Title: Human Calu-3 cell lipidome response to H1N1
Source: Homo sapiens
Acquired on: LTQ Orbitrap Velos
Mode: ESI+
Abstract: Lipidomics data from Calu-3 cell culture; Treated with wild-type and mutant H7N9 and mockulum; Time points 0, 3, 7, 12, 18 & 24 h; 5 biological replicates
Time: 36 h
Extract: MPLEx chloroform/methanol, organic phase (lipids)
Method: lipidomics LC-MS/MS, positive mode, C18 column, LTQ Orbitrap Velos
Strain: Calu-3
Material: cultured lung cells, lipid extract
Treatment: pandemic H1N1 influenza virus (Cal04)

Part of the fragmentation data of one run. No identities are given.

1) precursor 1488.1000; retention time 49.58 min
1430.0682:3 1429.1288:5 966.7383:2 965.7769:5 889.6472:4 797.7068:5 796.6216:14 784.4626:2 783.5814:36 782.5823:100 721.6221:4 720.6782:12 707.6422:26 706.5681:76

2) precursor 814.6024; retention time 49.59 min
798.1696:24 796.4583:39 787.4161:23 771.0560:16 755.3339:49 729.5177:38 728.7566:17 716.6196:100 653.6254:19 649.2140:10 629.6412:10 576.9772:27 526.3970:35 522.6541:22 516.4423:18 414.3265:26 219.0151:33 184.1163:91

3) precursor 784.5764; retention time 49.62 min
767.7627:5 766.7794:3 725.4672:13 697.4998:9 686.4939:5 599.5729:3 577.2761:3 503.2045:3 340.0280:2 262.0968:9 207.9243:6 186.0148:13 185.0291:32 183.9479:100

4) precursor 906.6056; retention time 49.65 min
889.8617:35 888.7916:53 887.8069:18 874.6825:18 848.4121:32 847.6293:100 846.5382:48 806.9988:15 748.6616:24 640.7646:11 605.7141:13 587.3906:12 583.6925:12 546.3939:16 429.0903:21 387.0892:15 348.2943:12 183.9916:12

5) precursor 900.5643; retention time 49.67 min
857.3140:5 802.5494:7 735.2994:6 715.4689:10 671.7894:4 486.9266:5 395.1664:5 384.7499:5 283.0182:31 280.1767:5 278.0828:5 232.7773:5 227.2059:6 202.1169:5 184.0730:100 106.0913:4

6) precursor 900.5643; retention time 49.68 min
883.5660:22 882.8213:50 882.0568:16 868.5410:12 856.4823:14 841.7004:10 840.3910:14 813.4448:14 802.6294:19 732.5120:10 715.5386:61 706.6040:33 640.6027:100 639.6243:12 618.5995:34 577.4879:20 283.0518:60 184.0074:15

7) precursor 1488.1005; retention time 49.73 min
1429.1343:5 965.6752:6 889.7555:4 796.5775:13 783.6550:2 782.5631:100 756.5996:2 720.6022:11 707.5909:2 706.5393:74

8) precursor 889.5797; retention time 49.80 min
871.2250:38 853.7600:14 831.3242:22 801.8604:20 771.9524:13 706.6277:15 633.4338:12 629.5751:100 628.9308:14 627.7966:12 524.4402:31 490.4377:28 407.9608:17 366.2766:23 365.1042:16 341.3853:17 284.0888:42 283.0172:35

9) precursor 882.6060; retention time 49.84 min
864.3970:55 863.6893:44 824.8116:73 795.2976:69 710.5332:81 697.4465:87 648.6932:43 618.3583:36 616.6189:28 611.6068:14 599.5347:97 557.4316:38 359.8925:31 184.1597:100

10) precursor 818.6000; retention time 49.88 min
800.8007:28 759.5856:54 758.9221:24 731.7212:10 717.5458:11 688.7987:8 635.2807:59 631.7249:8 606.6239:7 561.5817:24 534.6958:10 524.2261:10 522.4161:42 469.7179:14 367.1984:16 324.2909:17 258.1381:50 184.0553:100

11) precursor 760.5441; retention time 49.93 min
743.5663:4 742.7117:4 702.6006:48 701.5864:8 684.6572:57 683.8441:9 662.5568:2 619.6401:2 575.5774:7 540.5779:6 539.5557:4 522.5758:6 521.6957:2 185.0616:2 183.9980:100

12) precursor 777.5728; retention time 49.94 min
759.5186:54 721.6093:100 679.5422:12 627.5123:28 594.5559:16 428.4195:8 411.8148:5 391.2806:9 369.3298:6 354.1542:22 353.3205:10 184.9633:11 184.0948:22

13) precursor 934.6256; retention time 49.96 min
920.1111:15 917.7222:28 916.6926:51 907.2032:12 898.8115:14 877.8466:13 876.9502:29 876.0795:28 874.8134:27 848.5059:23 835.6312:16 783.6069:12 659.8677:13 636.6565:30 629.6133:100 604.0951:12 465.2464:13 286.9847:92

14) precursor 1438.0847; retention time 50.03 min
1379.1155:5 915.6115:8 889.6704:5 746.5942:13 733.5641:3 732.5712:100 720.5556:12 707.4507:2 706.5847:82

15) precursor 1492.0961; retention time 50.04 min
1433.0917:18 969.8712:10 792.9766:10 786.6635:35 785.6433:13 784.6493:73 768.7024:11 760.7313:100 759.7023:56 758.6797:19 757.8668:12 756.5197:14 735.6218:12 734.6251:13 733.6698:21 732.6071:80 708.8023:12 707.6292:12

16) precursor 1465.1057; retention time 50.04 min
1407.1664:2 1406.0424:5 916.7400:7 915.7194:5 748.5603:5 747.6005:16 746.7738:13 734.6085:25 733.6389:100 732.6206:83

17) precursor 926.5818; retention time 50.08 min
909.6550:2 908.8065:3 856.7760:3 764.2161:2 732.5574:100 667.5250:8 666.6238:14 644.3777:2 603.6946:3 584.8109:3 569.2577:4 481.2637:3 345.1124:3

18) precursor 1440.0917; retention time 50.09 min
1381.2428:5 1380.1071:5 917.7496:4 916.7224:6 915.7156:4 890.7271:8 889.7882:5 748.6354:5 747.6398:16 746.6545:11 734.6143:26 733.6537:100 732.6382:77 721.6388:15 720.7557:11 708.6096:22 707.6091:82 706.6001:74

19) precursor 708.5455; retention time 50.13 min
186.0774:12 185.0766:26 184.0730:100

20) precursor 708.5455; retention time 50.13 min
186.0225:11 185.0115:26 183.9898:100

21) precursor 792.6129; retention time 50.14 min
609.4803:6 587.5065:3 527.1481:2 394.2858:3 364.9538:3 303.1267:2 296.9984:2 276.1161:2 238.7883:2 185.0760:3 184.2307:2 184.0728:100 146.9814:12 146.1498:2

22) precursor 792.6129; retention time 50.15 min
792.6029:9 774.6373:28 765.5870:6 754.6427:4 734.7059:26 733.4714:100 694.4958:15 651.6504:19 650.9191:15 609.5763:27 607.5902:31 606.7493:9 605.5707:16 575.4849:11 522.4386:8 496.4347:4 185.0917:5 184.0475:39

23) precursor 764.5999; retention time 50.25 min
746.4309:4 706.5243:8 667.4756:2 666.5094:85 623.5392:94 579.6346:9 524.3933:11 480.2716:2 339.2731:2 184.8799:3 183.9987:100

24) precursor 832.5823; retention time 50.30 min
817.6013:3 773.6962:3 758.2509:3 745.6385:2 649.3510:3 184.9660:2 184.0128:100

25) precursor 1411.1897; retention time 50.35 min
890.6805:2 889.6897:65 888.7374:37 888.0944:3 733.7222:3 732.6027:4 720.6310:6 719.6261:5 706.6306:90 705.6428:100 679.6066:4 678.6106:6

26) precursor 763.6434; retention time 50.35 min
665.4547:100 578.5207:12 501.2047:2 343.1689:4 325.1589:6 185.0767:3 184.0728:27

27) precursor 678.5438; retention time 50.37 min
671.2551:3 661.5778:5 660.5236:5 554.6396:2 533.4969:2 183.9724:100

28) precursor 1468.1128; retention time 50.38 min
1409.2354:4 1408.2253:7 1116.5701:2 1115.7816:2 918.8241:7 917.7810:3 916.7628:3 915.9205:2 749.6632:15 748.6885:17 747.6627:15 746.7117:8 736.6483:31 735.6605:59 734.7505:100 733.6677:89 732.6329:36

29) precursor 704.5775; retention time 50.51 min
687.0590:26 645.9385:18 590.8237:6 521.7198:25 229.1995:21 207.8997:5 185.1006:18 184.1231:100

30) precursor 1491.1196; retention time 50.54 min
1432.1062:3 1431.1149:4 942.7659:2 941.7915:6 916.7369:3 915.6854:6 773.6382:5 772.6157:16 759.6523:34 758.6658:100 757.8689:5 747.6375:5 746.6160:14 733.6357:31 732.6309:98

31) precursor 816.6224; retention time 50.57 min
799.4127:16 798.4106:64 784.4153:11 757.9963:18 756.7544:24 718.4088:11 562.3998:9 530.3737:10 522.6961:14 473.8127:9 319.9193:3 185.0524:14 184.0598:100

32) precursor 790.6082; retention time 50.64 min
772.5728:13 731.4961:21 727.5005:5 692.5773:42 691.4972:9 649.5638:13 628.3296:6 610.7709:12 606.5349:7 605.6135:64 604.4929:10 603.6310:9 591.4632:8 588.5676:5 577.6261:8 524.4199:9 506.5289:6 183.9636:100

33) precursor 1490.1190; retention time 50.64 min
1431.1042:6 941.7612:5 915.6268:6 783.6398:2 772.6525:14 759.5981:3 758.6022:100 757.7487:8 756.5802:5 746.6147:15 733.6062:6 732.6074:98

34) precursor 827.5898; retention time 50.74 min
809.6548:30 808.7831:9 785.5641:2 784.3464:4 768.5399:15 767.5634:100 740.4546:3 729.7198:2 712.4702:3 708.5547:2 687.5891:4 660.6229:9 644.5322:4 531.4950:4 527.4226:58 526.6755:6 478.4840:5 450.7127:2

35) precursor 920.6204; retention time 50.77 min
903.8092:19 902.7504:100 890.4771:27 876.4586:40 875.0468:18 862.9747:25 861.7544:35 860.0143:18 774.8076:27 751.1606:29 730.4486:22 704.4122:20 679.4760:20 660.8845:17 588.2244:41 565.5056:85 476.7319:22 460.3952:55

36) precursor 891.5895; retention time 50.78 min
873.6666:63 835.6350:12 832.3258:23 831.7072:33 823.5966:15 797.9106:19 747.9758:19 685.4923:13 639.5441:17 637.4748:14 636.5876:24 631.5997:100 619.2848:19 583.4125:20 527.2181:15 496.2381:29 482.3029:13 365.0564:27

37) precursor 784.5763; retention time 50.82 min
778.7816:4 766.6285:2 725.6810:3 719.6995:3 697.8483:4 686.4471:2 665.6202:3 501.1495:7 371.1708:3 364.6678:3 186.0819:9 184.9637:29 183.9955:100

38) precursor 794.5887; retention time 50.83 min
735.6927:33 709.5529:6 686.9476:4 669.5432:5 652.5532:3 614.9946:4 612.6803:18 611.4221:100 537.4449:3 526.3932:3 512.3076:2 503.4519:6 476.3754:7 368.3980:4 367.2193:2 185.7840:2 184.1067:40

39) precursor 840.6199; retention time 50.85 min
823.6908:15 822.7184:100 813.5433:18 804.5604:14 781.5565:31 780.3983:48 758.2351:20 753.5262:20 699.6328:53 668.8834:14 657.5378:15 655.6387:23 633.4982:15 558.2812:13 533.6325:13 504.3912:33 491.5317:16 184.1223:50

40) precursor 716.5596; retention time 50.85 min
699.4008:2 697.6593:3 661.1393:3 474.3622:5 265.2898:4 253.1448:2 185.1694:4 184.0365:100

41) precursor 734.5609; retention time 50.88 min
482.4797:5 186.0347:12 185.0296:31 184.0280:100

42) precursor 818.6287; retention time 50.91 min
800.6031:74 797.3621:9 759.6063:80 720.7352:20 672.5739:16 666.8226:11 635.9077:8 633.7032:18 622.2678:8 605.5103:8 522.3912:12 519.8057:8 518.4585:10 481.1802:10 450.4101:15 215.0565:11 186.0091:9 184.0420:100

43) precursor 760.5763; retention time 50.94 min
619.6713:3 185.9965:12 184.9624:27 184.0136:100

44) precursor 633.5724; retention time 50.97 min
577.4963:13 559.6309:37 558.6128:15 349.3166:100 348.3037:89 347.3326:44 294.2335:14 293.3122:18 292.2598:58 273.2876:11 268.3296:37 267.2129:14 266.1709:11 250.2284:10 249.1093:11 189.1462:13 179.2127:11 177.1212:13

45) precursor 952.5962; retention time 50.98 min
934.8357:11 933.9047:10 925.6155:4 920.6843:8 911.6591:6 896.5823:9 895.5217:6 890.8480:4 882.5232:11 870.7561:5 856.2946:8 791.5742:4 780.7711:4 758.6150:32 693.6697:5 692.6060:100 635.6124:7 610.6465:9

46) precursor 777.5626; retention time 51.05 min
765.3688:3 731.4742:3 679.4610:4 667.2343:11 627.6042:3 587.2701:3 504.3535:4 496.2400:3 404.8190:3 289.7212:3 203.1815:3 185.0767:14 184.0729:100 167.0275:3 125.0004:4 110.0795:3

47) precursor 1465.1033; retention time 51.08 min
1406.1244:2 1405.2649:2 943.6776:2 942.6697:4 941.7430:5 916.6710:2 915.7109:8 772.6968:2 759.6418:11 758.6703:18 747.6084:6 746.6093:16 733.5900:35 732.6121:100 720.7361:2 707.7045:5 706.6307:16 705.7755:4

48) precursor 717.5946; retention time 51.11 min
701.9521:11 698.4100:5 662.0752:10 660.5002:4 640.6302:7 620.5684:7 618.9687:4 549.7117:8 482.3826:3 381.3057:2 326.0915:6 185.0734:11 184.0242:100 166.0718:6

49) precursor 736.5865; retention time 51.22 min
719.5913:3 718.6422:48 677.6152:5 482.4952:6 186.1349:7 185.0163:4 183.9969:100

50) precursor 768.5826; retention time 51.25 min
710.6056:3 709.5790:27 702.3977:3 695.6283:2 670.5901:10 627.4646:2 484.8314:4 186.0145:9 185.0078:10 184.0045:100

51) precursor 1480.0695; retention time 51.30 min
1421.1362:11 1227.0455:6 904.6450:6 774.7400:8 773.6845:11 772.7483:8 761.6094:12 760.6572:50 759.6058:100 758.6988:44 748.6243:6 736.6226:8 735.6735:14 734.6614:7 732.6259:8 722.6507:55 721.5950:64 720.5621:30

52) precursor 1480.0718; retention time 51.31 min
1420.1611:11 942.7023:6 941.7754:5 904.6560:5 774.6458:5 773.7111:15 772.6542:9 760.5812:20 759.6119:100 758.6158:94 747.6326:9 746.6436:10 735.6852:14 734.6316:10 732.7504:5 722.6302:21 721.5753:84 720.5410:89

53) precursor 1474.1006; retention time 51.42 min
1415.2413:9 1414.3254:3 941.6543:10 899.5858:3 772.5992:18 767.5984:5 766.5809:3 760.7689:3 759.5784:15 758.5952:90 756.7224:3 742.6666:16 741.6929:3 732.5432:7 730.7173:8 716.5962:100 715.6894:10 714.6653:11

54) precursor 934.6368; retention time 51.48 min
926.6473:88 921.6603:46 916.3015:60 913.4589:26 912.6488:47 902.8210:39 893.2732:28 870.3044:34 847.3138:100 732.7499:23 658.4704:49 652.1506:20 566.0031:30 459.0575:17 395.0258:19 214.1712:12

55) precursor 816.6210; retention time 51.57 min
800.0593:21 798.7783:58 784.5498:16 758.5311:27 757.5677:41 756.7332:32 728.5867:4 718.5095:34 675.7012:27 631.7043:100 630.6750:17 629.5502:11 552.3196:9 514.4176:8 280.0252:3 184.1966:25

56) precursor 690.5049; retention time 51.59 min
690.5025:100 678.7048:2 677.5634:2 661.2937:2 647.8038:3 632.3769:1 615.6411:4 566.2109:2 549.8106:4 478.2819:1 406.2315:2 373.0990:3 352.2836:2 351.3380:6 350.1518:4 349.1279:3 265.2330:5 184.1184:5

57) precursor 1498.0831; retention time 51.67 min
1439.0566:7 941.6956:8 915.8129:6 808.7460:15 793.6992:6 792.6681:22 782.6862:6 781.6949:8 780.6740:21 772.6256:9 766.6326:50 759.6879:5 758.6151:79 754.5955:13 740.5784:100 732.5556:40 706.7115:6 690.5869:6

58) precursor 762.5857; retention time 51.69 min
621.4845:5 187.0810:4 186.0774:17 185.0767:16 184.0730:100 164.0082:3 124.9997:3 120.9661:2

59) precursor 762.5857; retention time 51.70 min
744.7520:21 720.6873:3 719.4980:60 703.4412:12 664.5403:4 622.7125:6 621.5420:57 579.5852:3 577.6468:5 187.0945:3 185.9958:25 184.9875:20 183.9832:100

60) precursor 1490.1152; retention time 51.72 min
1431.1825:8 941.6876:6 915.7186:8 785.7343:2 772.7051:16 759.6863:3 758.5981:100 746.5925:18 732.5685:100
